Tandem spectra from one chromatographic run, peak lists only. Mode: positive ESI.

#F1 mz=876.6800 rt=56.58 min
m/z 183.9927 [100], 526.3494 [5], 566.4983 [3], 577.5588 [17], 603.6396 [8], 605.6404 [2], 691.6711 [8], 735.7400 [14], 740.7096 [2], 817.6122 [4], 858.6784 [3], 859.8352 [3].

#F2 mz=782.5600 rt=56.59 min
m/z 184.0135 [44], 363.2658 [3], 391.2811 [4], 392.2759 [13], 393.2609 [3], 420.3106 [17], 599.5203 [17], 601.6696 [6], 602.6356 [8], 641.6296 [16], 723.5156 [100], 738.5591 [4], 739.5447 [3], 764.6235 [6].

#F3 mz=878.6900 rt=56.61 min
m/z 184.0298 [100], 185.0311 [3], 577.6567 [3], 579.6772 [3], 592.5345 [2], 605.5848 [3], 737.7747 [9], 761.7565 [3], 861.8508 [2].

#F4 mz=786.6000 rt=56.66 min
m/z 184.0116 [100], 184.8521 [3], 447.3495 [2], 522.3955 [2], 624.6772 [13], 645.6420 [11].

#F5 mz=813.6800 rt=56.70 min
m/z 184.0212 [100], 184.9087 [4], 627.6177 [5], 628.5774 [49], 632.7438 [5], 633.7119 [3], 650.7527 [4], 651.7170 [6], 672.6708 [3], 715.6166 [4], 726.5406 [2], 753.6296 [13], 754.6160 [10], 795.6808 [22].

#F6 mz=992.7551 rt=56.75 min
m/z 650.7523 [3], 663.6192 [2], 668.7038 [100], 790.8251 [3], 830.7535 [44], 856.6268 [21], 907.7613 [4], 910.6469 [3], 961.7814 [2], 974.7821 [13], 975.8637 [14], 981.2213 [2], 984.6335 [2].

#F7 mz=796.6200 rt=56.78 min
m/z 184.0241 [100], 185.0406 [5], 392.2910 [8], 420.4259 [5], 434.3536 [5], 459.2699 [6], 523.5081 [8], 616.6419 [26], 634.6769 [11], 655.6140 [96], 737.5889 [52], 753.5844 [6], 778.5803 [6], 796.6082 [10].

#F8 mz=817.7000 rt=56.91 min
m/z 184.0386 [88], 185.0276 [16], 186.0471 [3], 376.3835 [2], 632.6360 [10], 654.7421 [16], 655.7243 [100], 757.5737 [2], 758.5603 [7], 798.8948 [3], 799.7446 [10].

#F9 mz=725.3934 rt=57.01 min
m/z 333.3331 [25], 339.9786 [18], 351.3314 [100], 361.2756 [23], 362.2686 [27], 364.2427 [88], 365.2501 [70], 601.6088 [8], 627.5609 [6], 666.5057 [47], 669.5393 [37], 706.9467 [4], 707.6002 [44], 708.3942 [53].

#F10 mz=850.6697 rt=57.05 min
m/z 172.0763 [6], 184.0725 [28], 272.1129 [6], 850.6694 [100].

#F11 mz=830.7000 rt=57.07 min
m/z 184.0124 [100], 185.0181 [16], 186.0764 [3], 647.6307 [2], 668.6946 [9], 689.6824 [8], 771.5232 [7], 787.6217 [12], 812.7367 [14].

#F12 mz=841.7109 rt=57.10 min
m/z 183.9893 [100], 184.8914 [2], 656.5927 [10], 700.6848 [2], 717.6968 [4], 823.7639 [33].

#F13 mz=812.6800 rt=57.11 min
m/z 184.0316 [5], 264.2454 [4], 265.2467 [3], 619.6987 [5], 620.7076 [5], 627.6011 [8], 630.7115 [21], 631.7002 [85], 632.6748 [100], 633.6870 [10], 634.6964 [10], 648.6948 [9], 649.6849 [40], 650.6572 [44].

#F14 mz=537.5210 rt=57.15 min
m/z 141.0980 [13], 155.1215 [18], 169.1450 [16], 183.1508 [10], 225.1886 [30], 239.2098 [11], 263.2424 [21], 281.2148 [76], 282.0815 [10], 297.2350 [23], 504.1060 [24], 518.7298 [10], 520.0775 [100], 521.0969 [17].

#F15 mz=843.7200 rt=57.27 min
m/z 184.0160 [100], 185.0031 [21], 186.0130 [6], 459.2310 [3], 505.2291 [7], 658.6884 [2], 784.6885 [3], 824.7750 [14], 825.7780 [27].

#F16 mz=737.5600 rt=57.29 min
m/z 184.0056 [100], 185.0361 [49], 186.0351 [26], 263.2049 [69], 475.3279 [22], 591.6505 [57], 613.6000 [70], 617.7465 [33], 639.6673 [33], 663.5929 [16], 681.6565 [60], 702.6679 [53], 719.5364 [48], 720.6111 [41].

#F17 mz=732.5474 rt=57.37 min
m/z 184.0288 [100], 313.2335 [4], 341.2772 [2], 364.2233 [13], 369.3201 [5], 392.2904 [8], 393.2791 [3], 420.3229 [28], 591.5946 [8], 714.5792 [9].

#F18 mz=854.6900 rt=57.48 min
m/z 184.0345 [100], 185.0390 [8], 655.6947 [6], 713.7131 [19], 794.6760 [12], 795.6776 [7], 836.8687 [3].

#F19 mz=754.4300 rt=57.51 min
m/z 339.9781 [18], 361.3599 [10], 362.3571 [35], 363.2583 [10], 379.3661 [30], 380.3685 [100], 392.2935 [33], 393.2974 [15], 394.2907 [7], 613.5447 [16], 695.4739 [22], 711.6313 [8], 736.6977 [18], 737.4315 [48].

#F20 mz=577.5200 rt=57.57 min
m/z 135.0397 [8], 149.1357 [6], 151.0681 [8], 237.1871 [13], 239.1894 [58], 247.1882 [23], 265.2118 [100], 313.2363 [8], 321.2808 [31], 341.3506 [7], 503.4764 [22], 521.5121 [7], 559.4319 [13], 569.0046 [11].

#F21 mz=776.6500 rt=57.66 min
m/z 184.0142 [100], 184.9460 [7], 385.2744 [12], 387.2687 [3], 390.2273 [7], 392.2835 [35], 577.5208 [3], 591.5880 [14], 635.5938 [5], 652.6474 [3], 733.5673 [2], 758.5952 [7].

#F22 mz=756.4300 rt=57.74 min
m/z 184.0900 [10], 341.9810 [19], 343.1108 [6], 361.3985 [9], 362.4017 [34], 363.3844 [14], 364.4164 [10], 379.4009 [25], 380.4003 [100], 382.3941 [21], 390.3959 [5], 418.3856 [5], 697.5893 [31], 739.4118 [72].

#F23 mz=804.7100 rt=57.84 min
m/z 184.0212 [100], 185.0091 [18], 186.0443 [3], 420.4139 [4], 605.5688 [19], 619.6836 [2], 663.6556 [14], 680.6718 [9], 681.6482 [3], 745.5943 [6], 786.7365 [8].

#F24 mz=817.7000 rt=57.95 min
m/z 184.0188 [100], 185.0170 [20], 186.0137 [5], 798.7358 [17], 799.7429 [20].

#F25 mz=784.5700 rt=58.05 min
m/z 184.0372 [100], 185.0194 [5], 337.2942 [4], 390.2826 [9], 392.3234 [25], 393.3437 [9], 420.3317 [7], 446.3750 [11], 448.3512 [25], 601.5646 [4], 643.6573 [9], 724.5543 [19], 725.5641 [32], 766.7030 [12].

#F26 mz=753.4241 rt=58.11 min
m/z 339.9781 [17], 361.3558 [32], 379.3798 [100], 392.3215 [3], 393.2740 [2], 736.3226 [41].

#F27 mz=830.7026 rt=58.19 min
m/z 184.0724 [100], 185.0759 [16], 186.0767 [4], 266.2819 [3], 284.2939 [5], 650.6410 [25].

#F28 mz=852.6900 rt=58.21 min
m/z 184.0726 [100], 425.3967 [5], 711.6247 [3], 852.6857 [49].

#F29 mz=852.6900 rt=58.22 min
m/z 184.0250 [16], 711.6797 [100], 712.3651 [4], 792.6526 [2].

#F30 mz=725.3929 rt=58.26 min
m/z 333.3369 [23], 339.9728 [19], 351.3160 [100], 361.2491 [23], 362.2746 [31], 364.2466 [99], 365.2620 [80], 601.6307 [6], 627.5551 [6], 666.5063 [50], 669.5227 [11], 706.7444 [4], 707.5922 [44], 708.3875 [56].

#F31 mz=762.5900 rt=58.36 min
m/z 184.0244 [100], 185.0005 [22], 185.9937 [8], 577.5597 [19], 621.6521 [2], 762.5989 [3].

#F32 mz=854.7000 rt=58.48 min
m/z 184.0130 [21], 655.6379 [2], 711.6959 [6], 712.7145 [12], 713.6788 [100], 794.6317 [7], 795.6271 [10], 796.5972 [2].

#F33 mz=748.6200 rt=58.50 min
m/z 184.0091 [100], 184.9948 [8], 186.0751 [2], 364.2498 [47], 385.2632 [19], 390.2404 [5], 563.5474 [3], 605.6154 [2], 607.5944 [17], 730.5385 [10].

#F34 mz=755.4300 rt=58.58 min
m/z 361.3834 [34], 362.3539 [19], 363.3335 [44], 364.2810 [21], 379.3736 [100], 380.3959 [45], 381.4101 [68], 392.3068 [55], 393.3186 [53], 614.7082 [51], 695.5070 [44], 696.6025 [78], 737.8488 [52], 738.4719 [71].

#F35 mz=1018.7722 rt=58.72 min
m/z 408.3549 [16], 634.3925 [8], 658.7795 [10], 676.7299 [15], 681.0820 [9], 691.4698 [11], 694.5231 [25], 855.8986 [8], 856.9418 [22], 882.6849 [49], 933.6063 [26], 959.7488 [9], 1000.8186 [100], 1001.8095 [13].

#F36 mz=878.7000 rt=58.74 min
m/z 183.9992 [52], 577.5247 [3], 579.5181 [2], 605.5499 [2], 737.6859 [100], 819.6913 [2].

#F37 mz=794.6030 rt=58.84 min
m/z 184.0009 [100], 264.2292 [26], 292.3216 [3], 521.5532 [3], 523.4932 [6], 526.3499 [4], 614.6528 [56], 616.6693 [8], 632.6602 [17], 653.5904 [84], 670.7335 [3], 735.5612 [24], 751.6326 [3], 776.5635 [5].

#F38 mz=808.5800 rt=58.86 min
m/z 184.0190 [100], 361.2172 [8], 389.3181 [8], 392.2667 [10], 420.3138 [16], 448.3597 [40], 537.4712 [9], 625.5354 [12], 628.6324 [14], 667.6945 [15], 683.7559 [11], 749.5029 [81], 750.5144 [7], 790.5789 [14].

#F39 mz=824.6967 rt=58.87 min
m/z 184.0725 [100], 185.0763 [4], 252.2673 [4], 264.2674 [26], 266.2829 [7], 278.2829 [36], 280.2984 [14], 292.2986 [67], 296.2935 [3], 310.3088 [5], 632.6317 [3], 644.6307 [14], 646.6462 [6], 683.5908 [4].

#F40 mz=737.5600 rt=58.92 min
m/z 184.0158 [80], 185.0644 [24], 186.0547 [29], 263.3123 [100], 351.2812 [21], 475.3613 [27], 591.6410 [30], 613.5984 [71], 639.6378 [23], 663.5686 [21], 681.5879 [65], 702.6492 [64], 719.7046 [40], 720.6097 [31].

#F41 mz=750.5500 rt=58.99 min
m/z 184.0410 [16], 185.0130 [5], 266.2623 [3], 359.2985 [9], 361.2826 [20], 364.2655 [100], 365.2784 [6], 387.2886 [48], 390.2718 [75], 392.2885 [33], 609.5656 [14], 626.6121 [6], 707.6304 [4], 732.5901 [33].

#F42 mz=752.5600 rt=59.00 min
m/z 361.2470 [25], 364.2515 [13], 389.3190 [6], 390.3431 [3], 392.2893 [100], 611.5528 [7], 709.5756 [4], 734.6069 [17].

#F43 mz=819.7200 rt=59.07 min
m/z 184.0127 [100], 184.9993 [23], 186.0421 [10], 463.2166 [5], 634.6345 [11], 760.6889 [4], 761.5945 [3], 800.8734 [2], 801.8040 [17].

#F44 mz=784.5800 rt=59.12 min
m/z 184.0053 [100], 184.9835 [5], 390.2505 [7], 392.2739 [10], 393.2670 [5], 446.3201 [7], 448.4007 [5], 599.5777 [5], 600.5907 [3], 601.5444 [7], 643.6105 [8], 724.5180 [15], 725.5148 [43], 766.5547 [8].

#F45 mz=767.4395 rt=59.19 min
m/z 184.0178 [73], 184.9956 [7], 339.9520 [15], 375.3414 [39], 393.3743 [100], 625.5497 [7], 626.5656 [75], 627.5637 [5], 642.7443 [6], 707.5297 [22], 708.5574 [15], 711.6316 [7], 749.7900 [11], 750.4527 [32].

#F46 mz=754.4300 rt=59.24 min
m/z 339.9560 [16], 361.3240 [18], 362.3547 [41], 363.2435 [32], 379.4053 [29], 380.3906 [88], 392.2836 [100], 393.3022 [45], 394.2796 [20], 571.4957 [17], 613.5830 [59], 695.5265 [81], 736.6624 [42], 737.4424 [39].

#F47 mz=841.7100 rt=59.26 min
m/z 184.0373 [27], 656.6038 [16], 657.6756 [4], 679.6842 [3], 780.6789 [7], 781.6785 [100], 782.6664 [58], 783.6164 [5], 823.7132 [9].

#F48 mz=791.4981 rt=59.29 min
m/z 184.0206 [30], 185.0004 [6], 321.9334 [8], 417.4297 [26], 435.4180 [55], 605.5859 [10], 606.5784 [100], 607.2100 [3], 649.5389 [3], 650.5728 [10], 731.5645 [4], 747.5040 [2], 773.7092 [3], 774.4869 [10].

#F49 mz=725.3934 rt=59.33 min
m/z 333.3260 [20], 339.9653 [18], 351.3260 [68], 361.2591 [22], 362.2405 [31], 364.2138 [100], 365.2307 [74], 365.9175 [4], 601.5066 [5], 627.6314 [10], 666.5036 [67], 669.5359 [6], 707.6582 [45], 708.4061 [39].

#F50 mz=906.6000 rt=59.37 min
m/z 184.0397 [100], 185.0043 [5], 592.5515 [4], 607.8426 [4], 646.5762 [15], 765.8739 [10], 770.6868 [17], 805.6450 [4], 819.6930 [11], 821.7247 [6], 824.7203 [11], 847.7779 [13], 888.7371 [10], 889.7036 [7].

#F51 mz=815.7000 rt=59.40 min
m/z 183.9966 [100], 630.6136 [4], 652.8326 [3], 653.6990 [18], 797.7285 [23].

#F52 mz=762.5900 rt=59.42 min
m/z 184.0217 [100], 184.9979 [24], 186.0149 [9], 378.3004 [3], 577.5557 [32], 578.2163 [2], 621.5626 [2].

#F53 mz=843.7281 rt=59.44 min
m/z 184.0104 [100], 184.9599 [5], 459.2949 [3], 505.3077 [6], 658.6874 [3], 702.6729 [7], 782.7650 [2], 783.6689 [11], 784.7020 [4], 785.7310 [2], 825.7687 [15].

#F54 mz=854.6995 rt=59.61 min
m/z 184.0200 [39], 655.5323 [4], 712.6884 [2], 713.6871 [100], 794.6055 [4], 795.6305 [9], 796.6501 [21].

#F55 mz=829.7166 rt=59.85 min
m/z 184.0248 [100], 185.0274 [3], 630.5696 [3], 688.6819 [18], 811.7295 [20].

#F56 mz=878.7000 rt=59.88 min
m/z 124.9993 [1], 184.0726 [68], 878.7012 [100].

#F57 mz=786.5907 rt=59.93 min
m/z 184.0402 [100], 339.2865 [8], 364.2611 [5], 367.3103 [3], 390.3815 [3], 392.2783 [76], 392.8864 [4], 395.3591 [27], 420.3344 [13], 448.3757 [48], 474.4010 [13], 601.5295 [2], 645.6595 [4], 768.6818 [21].

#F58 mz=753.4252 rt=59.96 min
m/z 339.9672 [18], 361.3213 [54], 362.2832 [19], 364.2877 [12], 365.2647 [10], 379.3756 [100], 390.3188 [7], 392.3082 [77], 393.2969 [65], 612.5610 [8], 697.6716 [6], 709.5855 [5], 735.7355 [38], 736.4700 [33].

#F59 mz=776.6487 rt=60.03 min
m/z 184.0356 [100], 185.0049 [4], 385.2872 [18], 387.2796 [4], 390.2669 [11], 392.2980 [49], 577.5751 [7], 591.6091 [30], 635.6170 [9], 652.7862 [3], 733.6487 [3], 758.6037 [10].

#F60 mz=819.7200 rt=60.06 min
m/z 184.0098 [100], 185.0092 [26], 186.0250 [9], 463.2787 [3], 634.6284 [7], 678.6510 [2], 800.8096 [2], 801.8618 [13].

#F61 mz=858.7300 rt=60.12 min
m/z 184.0118 [100], 184.9841 [16], 282.9558 [19], 474.4110 [9], 599.4992 [11], 673.5703 [18], 678.8127 [10], 696.7502 [12], 717.7146 [56], 799.6101 [17], 815.6159 [40], 816.6470 [18], 840.7225 [61], 841.7009 [9].

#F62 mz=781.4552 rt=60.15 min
m/z 184.0123 [6], 340.0007 [12], 389.3952 [42], 392.2654 [4], 393.3499 [3], 407.4209 [100], 420.3594 [3], 656.6898 [15], 657.6833 [9], 721.5202 [5], 722.5472 [3], 762.8510 [2], 763.8566 [5], 764.4651 [21].

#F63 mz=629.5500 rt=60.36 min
m/z 203.1280 [3], 264.2371 [3], 267.2234 [5], 271.1978 [10], 280.2704 [4], 289.2329 [6], 341.2950 [100], 342.2919 [45], 343.2864 [27], 345.2627 [24], 555.5388 [3], 573.4871 [3], 611.6671 [5], 612.6624 [4].

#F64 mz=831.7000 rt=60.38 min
m/z 184.0142 [100], 184.9581 [12], 668.7382 [2], 669.7095 [15], 689.6749 [3], 690.6895 [39], 705.5623 [5], 745.6313 [2], 772.5537 [5], 773.5633 [5], 812.7612 [3], 813.7724 [8].

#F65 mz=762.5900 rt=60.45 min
m/z 184.0230 [100], 185.0124 [25], 186.0052 [8], 378.2974 [2], 577.5482 [23], 621.6191 [8].

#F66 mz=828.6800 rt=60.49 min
m/z 184.0162 [100], 184.9090 [3], 627.6506 [3], 628.6683 [4], 629.5909 [33], 643.6468 [4], 666.7140 [54], 687.6627 [66], 769.6379 [12], 770.6141 [3], 785.7079 [3], 810.7463 [10], 811.6034 [3], 828.6694 [5].

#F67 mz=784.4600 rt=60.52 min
m/z 184.0202 [100], 341.9846 [15], 389.4072 [10], 390.4084 [37], 391.3893 [12], 407.4277 [27], 408.4295 [91], 409.4422 [29], 410.4308 [29], 600.5458 [12], 724.5392 [85], 725.5455 [40], 766.8837 [13], 767.4977 [32].

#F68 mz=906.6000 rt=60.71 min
m/z 184.0442 [100], 283.1364 [7], 429.2550 [7], 645.5866 [8], 646.6130 [19], 723.8309 [7], 765.8414 [25], 770.6745 [22], 782.6535 [10], 819.6160 [11], 821.7278 [9], 847.7439 [27], 888.7764 [13], 889.8511 [9].

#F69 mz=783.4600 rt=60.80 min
m/z 184.0457 [57], 340.0555 [11], 342.0849 [9], 389.4415 [30], 391.4795 [23], 407.4178 [94], 408.4420 [53], 409.4341 [87], 599.6619 [21], 600.6235 [17], 642.7687 [7], 723.5389 [96], 724.5312 [100], 766.3801 [55].

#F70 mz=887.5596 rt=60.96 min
m/z 283.0032 [47], 341.3321 [4], 343.2971 [5], 603.3239 [3], 605.5598 [14], 627.5762 [100], 645.6144 [3], 869.8403 [3], 870.7655 [3].

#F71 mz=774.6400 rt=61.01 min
m/z 184.0368 [100], 185.0448 [3], 385.2602 [5], 390.2855 [15], 589.5822 [4], 633.6143 [19], 731.5563 [11], 756.5739 [4].

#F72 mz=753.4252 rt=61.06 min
m/z 339.9832 [17], 361.3114 [54], 362.2372 [21], 364.2175 [14], 365.2377 [11], 379.3802 [100], 390.3094 [7], 392.2748 [83], 393.2696 [73], 612.6403 [13], 697.5998 [5], 734.6277 [6], 735.7175 [39], 736.4742 [26].

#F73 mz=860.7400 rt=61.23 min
m/z 184.0101 [5], 282.9605 [3], 476.4810 [3], 675.5874 [3], 696.7350 [10], 697.7612 [28], 698.7415 [100], 842.7584 [4].

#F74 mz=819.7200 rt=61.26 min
m/z 184.0086 [100], 184.9849 [22], 186.0031 [7], 463.2568 [11], 548.5994 [3], 634.6281 [21], 673.7083 [9], 678.7545 [8], 695.7186 [12], 760.5773 [5], 761.5693 [3], 801.2039 [4], 801.8395 [13], 802.7108 [3].

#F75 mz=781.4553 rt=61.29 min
m/z 184.0292 [7], 339.9868 [14], 389.4086 [42], 392.3708 [6], 393.2901 [4], 407.4059 [100], 420.3907 [4], 421.3953 [4], 640.7373 [5], 656.6432 [13], 657.6851 [7], 721.5229 [11], 722.5370 [10], 764.2851 [34].

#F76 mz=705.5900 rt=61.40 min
m/z 184.0334 [100], 184.9315 [7], 579.3804 [10], 687.6513 [12].

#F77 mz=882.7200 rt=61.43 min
m/z 124.9993 [5], 184.0725 [100], 185.0762 [12], 186.0769 [4], 882.7218 [15].

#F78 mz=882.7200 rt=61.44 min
m/z 184.0012 [100], 184.9630 [19], 186.0335 [6], 283.0160 [8], 287.0374 [8], 622.5421 [23], 623.5778 [9], 625.5159 [11], 741.7772 [33], 795.6314 [16], 823.7364 [16], 826.5649 [8], 864.6840 [7], 865.5159 [7].

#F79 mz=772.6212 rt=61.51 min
m/z 183.9989 [100], 194.9869 [2], 460.3274 [2], 504.3257 [5], 508.4608 [2], 578.5527 [2], 600.5615 [3], 631.5905 [21], 713.4886 [5], 729.4941 [15], 730.5590 [4], 754.6342 [5], 755.5490 [2].

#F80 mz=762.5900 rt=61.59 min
m/z 184.0292 [100], 185.0114 [25], 186.0237 [8], 378.2746 [2], 577.5691 [25], 621.6393 [14].

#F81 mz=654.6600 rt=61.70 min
m/z 95.0851 [7], 266.2827 [14], 267.2862 [17], 268.2989 [45], 269.3018 [45], 270.3050 [11], 284.2935 [20], 285.2969 [24], 286.2994 [7], 369.3893 [11], 370.3940 [6], 385.3837 [6], 635.6491 [24], 636.6533 [100].

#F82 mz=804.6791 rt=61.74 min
m/z 183.9978 [100], 184.9900 [3], 420.3362 [4], 533.4849 [2], 605.5770 [47], 619.5927 [7], 621.6577 [3], 663.6599 [18], 745.4855 [15], 746.4437 [3], 786.6124 [3], 804.6694 [4].

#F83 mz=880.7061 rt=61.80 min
m/z 184.0085 [100], 579.5354 [11], 580.5016 [16], 581.4910 [21], 594.5392 [5], 603.5427 [7], 604.5606 [22], 605.5845 [32], 739.7589 [22], 793.6125 [3], 820.6489 [5], 821.6759 [11], 862.9101 [4], 863.7098 [9].

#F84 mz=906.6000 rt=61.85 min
m/z 184.0929 [100], 355.1708 [3], 594.5779 [5], 605.5651 [3], 620.7469 [3], 646.5706 [10], 723.6977 [4], 765.8137 [13], 770.5537 [10], 819.6021 [6], 821.6657 [10], 847.7404 [16], 888.7781 [7], 889.8029 [10].

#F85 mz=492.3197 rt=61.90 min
m/z 435.3623 [3], 436.2542 [13], 473.5399 [3], 474.4332 [15], 475.3357 [100], 476.1603 [2].

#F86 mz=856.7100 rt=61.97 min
m/z 183.9934 [100], 184.9101 [3], 281.1225 [3], 575.5010 [5], 592.4964 [3], 599.5532 [4], 601.5334 [7], 715.6650 [21], 769.5228 [7], 770.5746 [3], 796.6373 [5], 797.6765 [6], 838.6019 [6], 839.5696 [5].

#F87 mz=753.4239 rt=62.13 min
m/z 339.9789 [15], 361.3149 [63], 362.2479 [28], 364.2502 [16], 365.2579 [11], 379.3585 [90], 389.2943 [6], 390.2822 [11], 392.2781 [100], 393.2828 [98], 612.6350 [16], 697.5717 [22], 735.6636 [42], 736.4136 [34].

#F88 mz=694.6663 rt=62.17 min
m/z 184.0724 [100], 185.0763 [28], 186.0748 [12], 262.9582 [7], 268.8521 [7], 276.3396 [6], 309.2777 [25], 310.2808 [7], 311.2926 [18], 369.0860 [6], 557.0621 [7], 583.7704 [6], 631.1939 [6], 676.6714 [9].

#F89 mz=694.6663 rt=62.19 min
m/z 184.0108 [20], 185.0286 [8], 309.3148 [10], 311.3286 [17], 422.3469 [4], 570.5831 [5], 571.5361 [15], 597.6940 [4], 638.5715 [5], 649.2918 [5], 658.4472 [4], 676.7208 [100], 677.7945 [9], 694.6639 [54].

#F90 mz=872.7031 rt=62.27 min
m/z 184.0029 [100], 573.5238 [3], 590.5125 [3], 599.6276 [2], 608.5500 [2], 612.6204 [3], 687.6758 [15], 710.7851 [11], 757.6608 [2], 771.5233 [3], 813.6363 [6], 854.6514 [4], 855.7113 [6], 872.7084 [5].

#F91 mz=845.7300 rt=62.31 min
m/z 184.0022 [88], 184.9774 [19], 186.0381 [5], 236.0726 [7], 505.3296 [6], 507.3508 [10], 585.6459 [6], 660.6763 [25], 704.0554 [9], 704.7265 [100], 731.5968 [8], 786.6138 [6], 787.6321 [9], 827.7472 [36].

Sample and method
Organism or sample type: Homo sapiens
Instrument: LTQ Orbitrap Velos
Preparation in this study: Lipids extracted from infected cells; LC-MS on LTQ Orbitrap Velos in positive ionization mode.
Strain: 2B4
Method: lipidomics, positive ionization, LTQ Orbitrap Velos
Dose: MOI 5
Material: cells
Time: 48 h post-infection
Treatment: mock infection
Dataset: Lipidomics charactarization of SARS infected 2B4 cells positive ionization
